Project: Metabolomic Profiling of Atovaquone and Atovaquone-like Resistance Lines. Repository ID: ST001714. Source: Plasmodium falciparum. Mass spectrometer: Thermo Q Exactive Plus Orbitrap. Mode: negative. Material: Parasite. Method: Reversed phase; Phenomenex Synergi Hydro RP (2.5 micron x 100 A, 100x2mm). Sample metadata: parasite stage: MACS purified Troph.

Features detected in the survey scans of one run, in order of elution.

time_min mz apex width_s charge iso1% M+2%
12.56 610.271 1.2e5 9 1 29 -
12.57 251.051 3.4e5 25 1 9 -
12.57 115.040 1.6e5 25 - - -
12.57 127.040 1.3e5 22 - - -
12.58 223.020 6.9e5 26 - - -
12.58 147.066 4.3e5 17 1 7 -
12.58 244.192 3.9e5 20 1 13 -
12.58 259.130 2.7e5 7 1 12 -
12.58 234.135 1.6e5 29 - - -
12.58 216.160 1.3e5 24 - - -
12.58 147.047 9.7e4 14 - - -
12.59 474.185 2.7e5 7 1 17 -
12.60 135.045 1.0e5 24 - - -
12.61 236.023 1.7e5 7 - - -
12.61 279.083 9.7e4 23 - - -
12.62 194.095 2.7e5 28 1 9 -
12.62 259.005 1.2e5 7 1 20 -
12.62 183.027 9.7e4 26 - - -
12.63 327.038 2.3e5 23 1 11 -
12.65 175.098 1.0e5 25 - - -
12.66 174.041 2.4e5 7 - - -
12.67 296.184 4.7e5 25 - - -
12.67 292.096 1.0e5 10 - - -
12.67 362.121 9.9e4 7 - - -
12.68 273.066 1.6e5 24 - - -
12.68 201.026 1.3e5 29 - - -
12.69 186.077 1.2e5 13 - - -
12.69 199.059 1.1e5 19 - - -
12.70 159.066 6.0e5 20 - - -
12.70 343.076 5.5e5 7 1 14 -
12.70 116.929 3.0e5 29 - - -
12.70 202.109 2.5e5 19 - - -
12.70 365.058 1.2e5 7 - - -
12.70 228.124 9.7e4 15 - - -
12.71 283.055 1.6e5 7 - - -
12.71 359.041 1.5e5 7 - - -
12.71 262.070 1.3e5 6 - - -
12.71 159.011 1.1e5 11 - - -
12.72 131.035 2.6e5 12 - - -
12.73 161.046 2.9e5 12 - - -
12.73 112.040 1.9e5 11 - - -
12.73 372.171 1.1e5 23 - - -
12.73 357.092 1.0e5 6 - - -
12.74 150.056 3.6e5 26 - - -
12.74 157.051 1.6e5 19 - - -
12.74 262.130 1.4e5 23 - - -
12.74 280.132 1.3e5 16 - - -
12.74 313.066 1.0e5 5 - - -
12.74 243.081 1.0e5 6 - - -
12.74 144.067 9.2e4 10 - - -
12.77 257.078 1.7e5 7 - - -
12.79 227.090 3.4e5 13 - - -
12.79 238.085 1.3e5 13 - - -
12.79 310.169 1.0e5 21 - - -
12.80 243.062 3.8e5 6 1 10 -
12.80 173.045 3.6e5 7 1 8 -
12.80 154.087 2.6e5 22 - - -
12.80 290.197 1.6e5 28 - - -
12.80 213.075 1.2e5 25 - - -
12.80 201.077 9.7e4 23 - - -
12.80 259.203 9.7e4 24 - - -
12.81 130.944 3.4e5 25 - - -
12.81 191.019 1.1e5 4 - - -
12.81 160.935 1.1e5 11 - - -
12.81 655.109 1.0e5 4 - - -
12.82 263.007 1.1e5 61 - - -
12.85 166.996 3.1e5 8 1 8 17
12.85 635.121 9.6e4 12 - - -
12.87 630.118 1.1e5 9 2 66 -
12.87 928.212 1.0e5 8 2 83 -
12.88 316.060 1.5e5 12 - - -
12.88 324.042 1.1e5 12 - - -
12.88 293.114 9.6e4 6 - - -
12.89 417.199 3.6e5 7 1 19 -
12.89 844.360 1.9e5 12 1 48 -
12.91 376.136 5.3e5 8 1 15 -
12.91 649.091 1.6e5 14 - - -
12.91 275.034 1.1e5 8 - - -
12.91 233.050 1.1e5 4 1 16 -
12.93 246.081 9.6e4 7 1 23 -
12.94 158.082 2.6e5 24 - - -
12.94 634.130 2.6e5 13 - - -
12.95 332.110 1.3e5 8 1 18 -
12.95 175.061 1.2e5 30 - - -
12.96 281.112 1.4e5 7 - - -
12.97 200.056 3.1e5 5 1 9 -
12.97 349.027 1.5e5 8 - - -
12.99 246.062 4.6e5 5 1 10 -
12.99 316.115 4.1e5 6 - - -
12.99 259.094 1.2e5 7 - - -
13.00 154.087 5.0e5 16 - - -
13.00 160.935 1.8e5 34 - - -
13.00 188.093 9.5e4 22 - - -
13.00 127.040 9.5e4 21 - - -
13.01 391.136 1.3e5 7 1 16 -
13.02 175.025 3.9e5 7 1 6 -
13.02 358.055 1.8e5 7 - - -
13.02 230.067 1.1e5 6 - - -
13.02 609.129 9.3e4 7 1 22 -
13.03 286.239 2.6e5 9 1 17 -
13.03 360.049 1.7e5 7 - - -
13.04 316.151 1.9e5 7 1 12 -
13.04 228.052 1.5e5 7 - - -
13.05 376.043 1.6e5 7 - - -
13.06 408.108 2.3e5 8 1 13 -
13.06 203.093 1.1e5 27 - - -
13.07 275.089 5.4e5 6 1 10 -
13.07 189.077 3.2e5 9 1 9 -
13.07 130.051 2.0e5 10 - - -
13.08 240.124 9.2e4 31 - - -
13.09 171.066 4.9e5 10 1 9 -
13.09 296.184 2.8e5 26 1 17 -
13.09 373.173 2.4e5 7 1 17 -
13.09 290.214 1.2e5 12 1 18 -
13.09 470.226 1.1e5 7 1 23 -
13.10 364.082 4.8e5 6 1 15 -
13.10 127.001 4.3e5 27 - - -
13.10 142.020 3.6e5 43 - - -
13.10 185.043 2.8e5 27 1 7 -
13.10 244.155 2.8e5 19 1 13 -
13.10 147.030 2.1e5 10 - - -
13.10 194.095 2.1e5 25 - - -
13.10 189.041 2.1e5 15 - - -
13.10 468.247 2.0e5 7 1 20 -
13.10 232.119 1.9e5 30 1 12 -
13.10 273.066 1.7e5 21 - - -
13.10 310.200 1.4e5 12 1 16 -
13.10 280.132 1.4e5 17 1 15 32
13.10 387.323 1.4e5 13 1 29 -
13.10 401.339 9.6e4 15 - - -
13.10 219.087 9.5e4 7 - - -
13.10 222.000 9.4e4 7 - - -
13.11 251.051 3.1e5 22 - - -
13.14 473.135 2.7e5 7 1 19 -
13.14 266.213 1.6e5 12 1 16 -
13.15 265.083 7.4e5 6 1 12 -
13.15 197.080 3.4e5 22 1 9 -
13.15 155.033 1.5e5 25 - - -
13.15 163.025 9.1e4 9 - - -
13.16 223.020 4.9e5 25 - - -
13.16 299.006 3.4e5 25 - - -
13.16 219.124 3.1e5 55 - - -
13.16 129.092 2.7e5 9 - - -
13.16 168.067 2.4e5 27 - - -
13.16 170.052 1.9e5 26 - - -
13.16 165.056 1.1e5 9 - - -
13.16 178.973 9.0e4 26 - - -
13.17 242.213 3.5e5 13 1 15 -
13.18 568.139 9.6e4 7 - - -
13.20 305.023 9.6e4 24 - - -
13.21 327.038 1.9e5 24 - - -
13.22 274.166 5.6e5 41 - - -
13.22 141.056 4.7e5 12 1 7 -
13.22 202.988 2.4e5 27 - - -
13.22 181.098 1.1e5 17 - - -
13.22 413.204 9.6e4 7 - - -
13.23 204.124 1.7e5 56 1 13 -
13.23 219.087 9.0e4 19 - - -
13.24 157.051 1.4e5 24 - - -
13.24 250.122 1.3e5 21 - - -
13.24 171.028 9.8e4 28 - - -
13.25 175.098 1.9e5 23 - - -
13.25 149.009 1.3e5 8 - - -
13.25 216.051 1.1e5 7 - - -
13.25 427.129 9.5e4 8 - - -
13.28 259.057 9.6e4 7 - - -
13.29 417.163 4.0e5 8 1 14 -
13.29 273.073 1.1e5 7 - - -
13.29 270.171 1.1e5 12 - - -
13.30 272.993 1.5e5 6 - - -
13.31 197.007 7.4e5 6 1 6 29
13.31 252.997 2.3e5 4 - - -
13.31 186.077 2.2e5 7 - - -
13.31 643.117 9.1e4 7 1 27 -
13.32 296.999 4.6e5 9 1 7 -
13.32 115.921 4.0e5 95 - - -
13.32 187.061 3.1e5 27 1 9 -
13.32 151.061 2.3e5 127 - - -
13.32 217.016 2.1e5 8 - - -
13.32 111.009 1.5e5 12 - - -
13.32 551.042 9.2e4 7 - - -
13.33 443.124 4.8e5 7 1 18 -
13.33 139.040 3.1e5 8 1 9 -
13.33 386.016 2.1e5 7 1 13 -
13.35 201.040 1.8e5 8 - - -
13.36 429.021 2.7e5 7 1 10 -
13.36 247.074 1.6e5 5 - - -
13.36 216.160 1.1e5 35 - - -
13.36 215.056 1.0e5 8 - - -
13.37 299.234 4.4e5 35 - - -
13.37 228.051 2.1e5 8 1 12 -
13.37 213.075 1.7e5 8 - - -
13.37 142.051 1.4e5 8 - - -
13.37 245.007 9.6e4 7 - - -
13.38 435.119 2.1e5 6 1 14 -
13.38 276.182 9.0e4 29 - - -
13.39 248.077 3.5e5 6 1 11 -
13.40 587.030 6.6e5 6 1 14 5
13.40 274.057 1.2e5 7 - - -
13.40 516.231 1.1e5 6 1 26 -
